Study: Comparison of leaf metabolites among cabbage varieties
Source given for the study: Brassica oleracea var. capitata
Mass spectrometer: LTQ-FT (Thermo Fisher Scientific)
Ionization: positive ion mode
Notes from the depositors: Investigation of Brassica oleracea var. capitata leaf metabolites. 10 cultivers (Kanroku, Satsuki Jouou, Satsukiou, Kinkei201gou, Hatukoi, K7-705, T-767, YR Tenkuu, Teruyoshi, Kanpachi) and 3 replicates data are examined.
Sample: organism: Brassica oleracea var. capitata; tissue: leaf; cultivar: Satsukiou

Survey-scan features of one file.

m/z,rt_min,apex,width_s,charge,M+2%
236.184,0.19,5.0e4,17,-,-
235.183,0.19,3.3e4,7,-,-
304.646,0.19,1.7e4,23,-,-
377.042,0.19,1.4e4,11,-,-
154.999,0.19,1.1e4,10,-,-
609.219,0.19,9.4e3,10,-,-
235.179,0.34,4.1e4,11,-,-
307.989,0.39,8.9e3,12,-,-
265.954,0.42,5.6e4,13,-,-
609.269,0.42,5.6e4,14,-,-
311.992,0.42,2.2e4,16,-,-
1101.616,0.42,1.4e4,14,-,-
818.396,0.42,1.3e4,8,-,-
376.034,0.42,1.2e4,14,1,-
818.373,0.42,1.1e4,8,-,-
611.276,0.42,8.8e3,12,-,-
235.183,0.55,2.1e4,8,-,-
1362.270,0.57,3.6e4,10,-,-
380.032,0.57,3.4e4,28,-,-
405.210,0.57,3.0e4,10,-,-
405.196,0.57,2.8e4,16,2,-
551.353,0.57,2.6e4,16,2,-
405.461,0.57,2.5e4,7,-,-
405.201,0.57,2.4e4,7,-,-
612.290,0.57,2.3e4,16,-,-
154.001,0.57,2.2e4,7,-,-
304.636,0.57,2.2e4,13,-,-
405.447,0.57,2.0e4,10,-,-
657.267,0.57,1.8e4,10,-,-
834.912,0.57,1.8e4,13,-,-
534.937,0.57,1.5e4,10,-,-
305.143,0.57,1.5e4,13,-,-
405.452,0.57,1.5e4,7,-,-
608.275,0.57,1.5e4,16,-,-
311.987,0.57,1.5e4,10,-,-
313.992,0.57,1.4e4,16,-,-
154.999,0.57,1.3e4,8,-,-
405.456,0.57,1.3e4,10,-,-
405.205,0.57,1.2e4,16,-,-
203.097,0.57,1.1e4,17,-,-
